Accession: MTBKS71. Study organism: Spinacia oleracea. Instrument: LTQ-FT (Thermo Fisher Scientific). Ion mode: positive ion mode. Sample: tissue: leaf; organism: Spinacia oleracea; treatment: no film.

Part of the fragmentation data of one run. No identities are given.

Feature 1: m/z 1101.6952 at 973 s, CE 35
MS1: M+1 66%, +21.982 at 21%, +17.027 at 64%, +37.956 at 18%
peak_mz;Abund
339.1970;6
485.2990;18
486.3025;7
504.2605;6
607.2687;14
647.1969;33
665.1987;100
834.2708;4
891.2740;6
892.3942;7
988.3296;5
1043.4822;22
1083.6327;26

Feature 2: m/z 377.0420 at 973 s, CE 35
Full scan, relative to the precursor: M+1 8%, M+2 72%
peak_mz;Abund
307.9604;40
308.9552;100

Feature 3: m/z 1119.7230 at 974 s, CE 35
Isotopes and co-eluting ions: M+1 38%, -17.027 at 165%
peak_mz;Abund
580.9611;19
810.6115;100
957.2593;45
1077.4253;66

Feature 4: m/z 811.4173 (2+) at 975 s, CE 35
peak_mz;Abund
308.2000;5
665.7593;19
666.4725;23
680.0717;100
680.9586;16
722.6188;26
727.6845;6
728.3990;4
736.2340;75
736.9549;97
788.1168;26
789.0231;4
792.6901;6
793.5932;11
994.3961;5
1065.3982;11
1066.4203;10
1164.4902;27
1165.5065;21
1166.5223;6
1221.4563;16
1222.4873;11

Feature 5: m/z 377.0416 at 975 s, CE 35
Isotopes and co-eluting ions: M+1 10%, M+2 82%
peak_mz;Abund
308.0098;57
308.9855;100

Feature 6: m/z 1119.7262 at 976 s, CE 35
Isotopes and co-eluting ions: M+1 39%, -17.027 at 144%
peak_mz;Abund
696.5157;61
810.4928;53
1044.5848;33
1091.9240;100
1102.4525;14

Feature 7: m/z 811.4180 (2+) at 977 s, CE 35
peak_mz;Abund
308.2286;4
666.0750;23
666.8149;5
679.7407;35
680.4174;50
722.6191;18
727.9156;6
736.5517;100
737.4096;28
787.7294;6
788.4820;13
793.3356;5
794.0368;5
1065.3652;7
1066.4044;8
1164.4956;21
1165.4443;19
1166.4814;8
1221.4735;11
1222.4836;10

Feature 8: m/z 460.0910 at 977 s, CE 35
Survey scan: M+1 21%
peak_mz;Abund
147.0967;100
338.9249;33

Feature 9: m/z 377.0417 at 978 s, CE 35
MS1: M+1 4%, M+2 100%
peak_mz;Abund
307.9160;83
308.9404;100

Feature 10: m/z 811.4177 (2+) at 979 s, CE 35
peak_mz;Abund
666.1002;27
666.9584;5
680.0394;72
680.8469;15
722.3822;10
723.0782;12
727.5865;5
736.5742;100
737.3948;16
788.0750;18
788.9700;5
793.1655;6
793.9843;5
994.3333;5
1065.5033;11
1066.4521;6
1164.4734;22
1165.4585;14
1166.5012;4
1221.4514;10
1222.4402;10

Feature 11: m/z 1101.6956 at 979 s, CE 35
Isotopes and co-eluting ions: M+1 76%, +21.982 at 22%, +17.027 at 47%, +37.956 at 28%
peak_mz;Abund
339.2518;8
391.1559;5
485.2938;14
486.1625;8
504.3621;7
514.2073;6
607.2441;10
632.5123;6
647.2508;32
665.2617;100
859.1676;5
891.3898;5
892.3359;7
1043.4750;23
1083.4528;28

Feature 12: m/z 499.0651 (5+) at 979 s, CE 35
peak_mz;Abund
278.4426;9
388.3783;8
416.8771;100
438.1216;39
443.9834;10
484.8878;7
486.0219;11
488.5516;24
538.2128;16
538.8279;15
542.3394;11
548.4214;15
553.9570;12
557.2631;17
557.9998;13
581.9501;90
591.9672;11
600.9687;11
665.2772;10
689.9473;7
728.6111;14
737.5172;18

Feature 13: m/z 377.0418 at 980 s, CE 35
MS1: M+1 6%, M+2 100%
peak_mz;Abund
307.9888;61
308.9822;100

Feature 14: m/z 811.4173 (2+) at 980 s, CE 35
peak_mz;Abund
665.7943;9
666.5057;13
679.7612;29
680.4512;39
722.6099;14
727.6205;5
736.5480;100
737.4481;14
788.0082;15
793.3965;8
994.3320;5
1065.3928;7
1066.4330;6
1164.4565;19
1165.4783;12
1221.5513;9
1222.5282;7

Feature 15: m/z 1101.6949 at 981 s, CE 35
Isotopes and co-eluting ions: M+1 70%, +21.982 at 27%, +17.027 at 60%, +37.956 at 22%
peak_mz;Abund
339.2047;7
485.4190;19
486.3378;9
504.3967;6
536.3521;4
598.3475;5
607.2111;11
632.2771;5
647.3145;31
665.2386;100
892.3252;6
970.3857;5
1043.3953;17
1083.5050;26

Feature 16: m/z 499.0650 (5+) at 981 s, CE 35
peak_mz;Abund
416.9059;100
428.7254;9
438.0997;29
443.7207;7
460.3488;7
473.0845;8
486.1450;12
488.5122;23
538.1780;9
538.8208;13
542.2330;8
544.7921;9
548.0685;15
554.1336;9
557.5502;21
581.9457;81
600.9289;16
646.5534;10
665.4608;9
690.1246;6
728.5937;16
737.4991;18

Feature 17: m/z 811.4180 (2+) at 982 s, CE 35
peak_mz;Abund
666.0455;22
680.0353;60
680.9102;13
722.3046;8
723.0144;12
727.6520;7
736.5904;100
737.4738;19
788.1563;15
793.1002;5
994.4454;5
1065.4463;8
1066.4584;7
1164.4001;20
1165.4375;17
1221.4492;9
1222.4696;10

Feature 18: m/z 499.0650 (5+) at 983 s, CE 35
peak_mz;Abund
278.3944;10
388.3237;8
416.8765;100
428.7686;7
438.1408;32
444.0116;12
473.1263;7
486.1081;7
488.6389;32
538.4313;14
542.4436;11
548.2077;14
554.2097;10
557.5831;23
580.6014;7
581.9218;74
592.0674;13
601.0302;12
665.5680;11
728.5330;14
737.2523;12
737.8714;7

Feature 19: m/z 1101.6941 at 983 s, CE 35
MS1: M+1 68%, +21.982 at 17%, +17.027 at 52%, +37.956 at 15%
peak_mz;Abund
339.1747;5
485.2508;15
486.2598;12
514.3331;4
536.2430;5
607.3004;14
632.2073;4
647.2804;25
665.1647;100
745.1392;4
891.3103;5
892.1954;6
1043.3328;20
1073.5990;5
1083.5618;25

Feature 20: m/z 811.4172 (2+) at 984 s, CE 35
peak_mz;Abund
666.0661;24
666.9526;4
680.0901;77
680.9485;11
722.3505;10
723.0276;12
727.6474;6
736.5642;100
737.3904;14
787.7750;8
788.5284;14
793.0723;6
793.7993;6
994.4655;4
1065.4661;10
1066.4609;6
1164.4937;20
1165.5076;17
1166.5193;4
1221.4781;11
1222.4805;10

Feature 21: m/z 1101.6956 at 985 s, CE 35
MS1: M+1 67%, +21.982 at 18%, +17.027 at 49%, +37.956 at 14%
peak_mz;Abund
339.2072;5
391.2522;5
485.3040;13
486.2684;10
504.2281;7
536.2169;5
607.2818;8
632.3211;5
647.2551;27
665.2795;100
892.2943;8
1043.4215;18
1083.7069;22

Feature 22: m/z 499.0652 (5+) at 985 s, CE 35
peak_mz;Abund
278.2347;15
388.3371;8
416.7552;95
417.4510;33
428.6891;10
438.1705;46
444.0030;10
486.6015;9
488.5288;34
538.4775;27
542.2858;12
548.2247;17
553.9022;8
557.3261;20
558.1132;12
581.9880;100
591.9618;9
600.9542;16
665.4819;14
728.3055;8
729.0392;15
737.6282;18

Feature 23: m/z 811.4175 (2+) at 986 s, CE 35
peak_mz;Abund
666.1320;24
666.9119;7
679.7980;31
680.5101;47
722.6837;20
727.7518;7
736.5933;100
737.5742;17
787.7899;7
788.5218;11
793.1255;9
793.9633;6
1065.4204;9
1066.4241;5
1164.4414;17
1165.4365;15
1221.4707;10
1222.5834;10

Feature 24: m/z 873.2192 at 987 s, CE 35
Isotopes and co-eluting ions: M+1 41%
peak_mz;Abund
389.1812;100
551.1599;12

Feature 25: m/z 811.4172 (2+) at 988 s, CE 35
peak_mz;Abund
308.1074;5
666.0741;38
666.9730;7
680.0451;96
681.0447;17
722.6395;22
727.3642;5
728.0369;7
736.2431;65
737.0008;100
787.7596;11
788.4835;18
793.1561;10
794.0120;4
994.4146;7
1065.3705;14
1066.4753;8
1164.4202;29
1165.4858;17
1166.5470;6
1221.5039;13
1222.5662;11

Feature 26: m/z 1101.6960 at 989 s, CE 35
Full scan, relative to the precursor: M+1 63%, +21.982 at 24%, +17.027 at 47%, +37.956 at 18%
peak_mz;Abund
339.2210;5
391.2021;5
485.2038;15
486.2691;8
504.1394;5
514.2073;5
607.3512;13
647.2683;29
665.2390;100
745.2921;4
891.2885;6
892.3439;4
988.5126;4
1043.4406;26
1083.5281;20

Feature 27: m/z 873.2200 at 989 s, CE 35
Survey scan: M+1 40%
peak_mz;Abund
389.1804;100
551.0530;10

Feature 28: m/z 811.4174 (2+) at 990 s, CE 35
peak_mz;Abund
666.0948;22
666.8607;5
680.0663;70
681.0253;13
722.2639;8
723.0035;17
727.6263;5
736.6042;100
737.4233;16
788.1074;18
793.5551;9
994.3594;4
1065.3770;8
1066.4399;7
1164.4958;19
1165.4539;15
1166.4946;5
1221.4661;10
1222.5092;9

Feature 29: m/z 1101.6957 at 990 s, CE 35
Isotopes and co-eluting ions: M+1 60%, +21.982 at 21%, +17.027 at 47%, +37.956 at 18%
peak_mz;Abund
339.2048;5
485.3024;16
486.2381;10
504.2203;6
607.3687;10
632.2981;4
647.3270;28
665.2429;100
745.2292;6
892.3243;6
1043.2686;18
1083.5288;21

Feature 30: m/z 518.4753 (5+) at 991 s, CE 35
peak_mz;Abund
310.7473;7
438.0830;10
465.4649;100
466.4684;13
538.8895;6
542.2853;5
544.8122;8
548.1742;9
548.8245;6
554.3251;11
557.5215;10
558.4104;10
586.7149;8
587.4678;9
601.0119;9
630.5561;45
631.4272;7
665.5756;12
728.6305;12
729.4811;7
737.5549;32
738.4594;13

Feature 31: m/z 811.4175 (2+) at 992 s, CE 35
peak_mz;Abund
666.0629;24
679.7626;42
680.5086;44
722.6135;18
727.6537;5
736.5397;100
737.3267;18
788.0983;16
793.1702;7
793.9555;5
994.3870;5
1065.3933;9
1066.4084;6
1164.4697;22
1165.4556;16
1166.4883;5
1221.4838;10
1222.5488;9

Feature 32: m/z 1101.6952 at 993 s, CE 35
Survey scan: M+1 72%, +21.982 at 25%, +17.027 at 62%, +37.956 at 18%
peak_mz;Abund
339.1746;6
391.3988;4
485.2274;20
486.1006;11
504.1485;8
607.2854;10
647.3162;28
665.2526;100
891.4397;7
892.4026;6
970.4882;7
1043.4941;16
1083.5632;20

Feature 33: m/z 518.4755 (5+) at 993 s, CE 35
peak_mz;Abund
310.7780;8
407.7275;8
438.0759;13
465.4650;100
466.4731;9
500.5750;7
538.9854;7
544.8190;9
548.2508;13
554.0624;12
554.7931;5
557.4976;11
558.5269;11
586.9299;17
601.0640;6
630.4921;47
631.3442;6
665.5256;12
728.5911;15
729.3345;6
737.4962;32
738.4905;9

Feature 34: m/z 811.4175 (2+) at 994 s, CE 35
peak_mz;Abund
666.1288;24
666.9426;6
680.0438;62
680.9874;13
722.3223;8
723.0370;14
727.6290;6
736.5959;100
737.4327;18
788.1620;14
788.9429;4
793.2218;7
994.3546;4
1065.4218;9
1066.4313;6
1164.4686;19
1165.5009;17
1221.4856;9
1222.5270;10

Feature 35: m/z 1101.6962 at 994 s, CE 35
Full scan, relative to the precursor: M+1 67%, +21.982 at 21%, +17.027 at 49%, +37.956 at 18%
peak_mz;Abund
339.1482;7
485.2233;15
486.2934;8
504.2552;5
514.2588;5
607.2269;13
632.3289;6
647.3058;27
665.2139;100
859.4227;5
891.4656;8
892.2764;6
1043.4030;27
1083.4819;27

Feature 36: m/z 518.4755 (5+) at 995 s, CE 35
peak_mz;Abund
310.5491;7
372.4538;7
438.0547;14
465.4175;100
466.3039;7
486.6390;6
500.5190;7
544.9340;8
548.0359;9
554.2617;14
557.4286;12
558.1758;13
586.7460;8
587.5405;7
591.6337;7
600.8542;7
630.6594;55
665.6467;14
728.6391;14
729.4307;6
737.5647;36
738.5175;11

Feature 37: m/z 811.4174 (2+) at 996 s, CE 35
peak_mz;Abund
666.0969;22
666.9863;6
680.0593;71
680.9164;18
722.3609;9
723.0604;12
727.7210;9
736.6203;100
737.4181;21
787.8262;8
788.5366;13
793.5383;7
994.3250;5
995.5181;5
1065.4364;8
1066.4526;5
1164.4755;20
1165.5156;17
1166.5615;5
1221.4524;8
1222.5262;12

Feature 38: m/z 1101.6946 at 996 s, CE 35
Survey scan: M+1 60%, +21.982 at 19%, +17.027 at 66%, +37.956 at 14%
peak_mz;Abund
339.1911;6
485.2713;18
486.2485;9
607.1500;6
632.2264;4
647.4139;25
665.3190;100
891.3540;4
892.4069;5
1043.2313;21
1083.5673;20

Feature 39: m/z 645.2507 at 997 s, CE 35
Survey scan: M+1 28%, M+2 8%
peak_mz;Abund
267.0793;28
285.2090;33
303.1295;100
465.0260;55
626.9037;32

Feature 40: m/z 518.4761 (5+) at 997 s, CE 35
peak_mz;Abund
310.6410;9
438.3312;11
465.4503;100
466.3207;5
507.9203;6
538.8824;6
544.8795;9
548.0768;6
554.1462;11
554.8647;5
557.5373;14
558.4446;11
587.0690;11
601.0080;6
630.5153;44
631.3184;7
665.5528;12
709.5735;5
728.5097;10
729.2920;6
737.3425;22
737.9716;23

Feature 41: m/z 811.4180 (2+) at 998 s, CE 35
peak_mz;Abund
308.1297;4
665.8253;13
666.5059;18
680.0820;65
680.8167;15
722.6370;18
723.5645;5
727.7339;8
736.5878;100
737.4333;22
788.1282;16
793.3599;6
994.4549;4
1065.3790;9
1066.3701;9
1164.5293;16
1165.5485;17
1166.5710;6
1221.4885;10
1222.5396;13

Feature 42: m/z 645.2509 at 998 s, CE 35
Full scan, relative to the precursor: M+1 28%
peak_mz;Abund
267.0944;24
285.1269;43
303.1732;100
464.9457;64
626.2977;7
626.9036;27

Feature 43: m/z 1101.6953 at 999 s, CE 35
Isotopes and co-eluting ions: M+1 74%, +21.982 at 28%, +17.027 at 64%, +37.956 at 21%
peak_mz;Abund
339.1724;7
391.2037;4
485.2878;15
486.1881;9
504.3326;7
514.4136;6
607.3685;11
647.3193;23
665.2827;100
891.0966;5
892.1514;6
988.3271;4
1043.4136;18
1083.5182;21

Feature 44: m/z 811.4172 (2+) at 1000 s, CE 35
peak_mz;Abund
665.8259;10
666.4530;17
680.0806;66
680.9691;12
722.6257;15
727.6518;6
736.6458;100
737.4362;21
787.7935;4
788.4349;17
793.1448;7
994.3687;6
1065.4033;8
1066.4529;6
1164.4519;16
1165.4606;14
1166.5120;6
1221.5632;9
1222.5848;8

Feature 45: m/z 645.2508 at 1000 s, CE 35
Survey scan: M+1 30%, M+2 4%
peak_mz;Abund
267.2226;27
285.1398;40
303.1044;100
464.5327;9
465.1426;53
626.8638;30

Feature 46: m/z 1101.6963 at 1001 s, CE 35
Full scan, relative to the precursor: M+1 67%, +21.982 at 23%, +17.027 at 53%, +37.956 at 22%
peak_mz;Abund
339.1707;6
485.2909;14
486.2248;9
607.2425;14
647.3558;27
665.2124;100
891.3088;4
892.2283;8
970.3335;6
1043.3601;21
1083.5774;24

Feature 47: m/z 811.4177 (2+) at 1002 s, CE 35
peak_mz;Abund
308.1075;4
665.8063;7
666.4288;15
680.0233;60
680.9745;10
722.5649;19
727.5933;5
736.5498;100
737.4442;13
788.0615;14
793.1525;8
994.3577;5
1065.4088;8
1066.4033;5
1164.4244;18
1165.4954;14
1166.5557;5
1221.5583;10
1222.5476;7

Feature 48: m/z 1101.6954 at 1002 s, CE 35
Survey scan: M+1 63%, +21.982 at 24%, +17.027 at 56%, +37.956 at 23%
peak_mz;Abund
339.1583;6
485.1961;14
486.1700;7
504.1433;7
607.2859;11
647.3231;31
665.2229;100
891.6147;6
1043.3867;23
1083.5223;25

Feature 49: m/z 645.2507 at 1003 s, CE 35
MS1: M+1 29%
peak_mz;Abund
267.0933;10
285.0868;42
302.3351;12
303.2296;100
420.9824;6
425.0500;4
433.3589;9
464.9899;67
465.6710;6
483.2886;9
503.5364;6
536.7979;5
543.3870;6
557.2661;5
570.9435;7
583.2881;4
588.8721;6
609.4490;5
618.1257;9
626.8015;28
630.3941;12

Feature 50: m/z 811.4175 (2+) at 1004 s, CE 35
peak_mz;Abund
666.1097;27
666.9662;7
680.0765;71
680.9770;14
722.3569;8
723.1085;15
727.6483;5
728.4991;5
736.6364;100
737.4957;19
788.1303;14
789.0740;4
793.1466;7
794.1177;7
994.3591;5
1065.4700;9
1066.4847;7
1164.5281;21
1165.4681;18
1166.4813;7
1221.4895;8
1222.4995;9

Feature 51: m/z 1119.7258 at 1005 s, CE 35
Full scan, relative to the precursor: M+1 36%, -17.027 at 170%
peak_mz;Abund
615.4468;100
862.8026;83

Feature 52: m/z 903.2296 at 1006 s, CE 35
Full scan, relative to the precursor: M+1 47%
peak_mz;Abund
389.1498;100
551.1714;12

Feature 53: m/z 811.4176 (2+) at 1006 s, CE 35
peak_mz;Abund
666.1114;19
666.9507;4
680.0973;59
681.0154;13
722.2770;6
723.0291;13
727.5601;6
728.5261;4
736.6451;100
737.4692;22
788.1743;11
788.9146;4
793.4343;5
1065.3514;5
1066.4259;6
1164.4951;14
1165.4852;18
1166.4751;5
1221.4456;9
1222.3910;9

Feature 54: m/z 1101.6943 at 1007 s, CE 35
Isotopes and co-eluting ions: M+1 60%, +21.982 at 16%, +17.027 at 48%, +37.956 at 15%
peak_mz;Abund
339.1577;7
485.1768;13
486.2177;6
504.3706;4
607.2592;10
647.2727;22
665.3021;100
892.0739;4
970.5181;5
1043.3245;20
1083.4796;23

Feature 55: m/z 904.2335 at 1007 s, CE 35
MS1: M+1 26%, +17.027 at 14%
peak_mz;Abund
389.1163;100
390.0614;20
551.0717;11

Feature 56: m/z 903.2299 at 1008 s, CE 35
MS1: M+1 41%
peak_mz;Abund
389.1255;100
551.1155;12

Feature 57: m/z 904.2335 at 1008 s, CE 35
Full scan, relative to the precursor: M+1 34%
peak_mz;Abund
389.1344;100
390.1166;15
551.1310;12

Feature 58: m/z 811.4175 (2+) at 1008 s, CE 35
peak_mz;Abund
308.2558;5
666.0873;20
666.8712;5
680.0939;66
680.9861;12
722.7485;20
723.5462;4
727.6216;5
736.6038;100
737.4454;18
788.0551;16
788.8748;5
793.5753;9
994.3860;5
1065.4257;8
1066.3766;7
1164.4718;17
1165.4948;16
1221.5479;8
1222.4838;9

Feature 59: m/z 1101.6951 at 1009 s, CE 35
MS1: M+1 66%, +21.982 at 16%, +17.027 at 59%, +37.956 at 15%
peak_mz;Abund
339.1732;6
485.2437;16
486.2859;8
504.1982;5
607.2362;11
632.3513;5
647.2679;30
665.2411;100
891.3737;4
892.3422;8
1043.3638;22
1083.5920;31

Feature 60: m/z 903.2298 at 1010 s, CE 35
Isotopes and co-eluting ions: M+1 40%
peak_mz;Abund
389.1149;100
551.0721;11

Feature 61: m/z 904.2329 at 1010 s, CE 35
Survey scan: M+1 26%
peak_mz;Abund
389.1453;100
390.1070;15
551.0922;12

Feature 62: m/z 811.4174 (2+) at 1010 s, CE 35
peak_mz;Abund
666.0043;27
666.9694;5
679.9894;77
680.9105;15
722.6248;17
727.5499;4
736.5484;100
737.3671;21
787.7851;10
788.4743;15
793.2195;5
794.0567;5
994.3979;5
1065.3405;13
1066.3871;6
1164.4709;25
1165.4259;15
1166.5542;5
1221.4998;10
1222.4668;9
1223.4939;4

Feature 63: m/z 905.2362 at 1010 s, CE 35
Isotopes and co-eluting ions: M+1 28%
peak_mz;Abund
389.1279;100
390.1136;86
391.1567;12
551.1093;8
552.1081;14
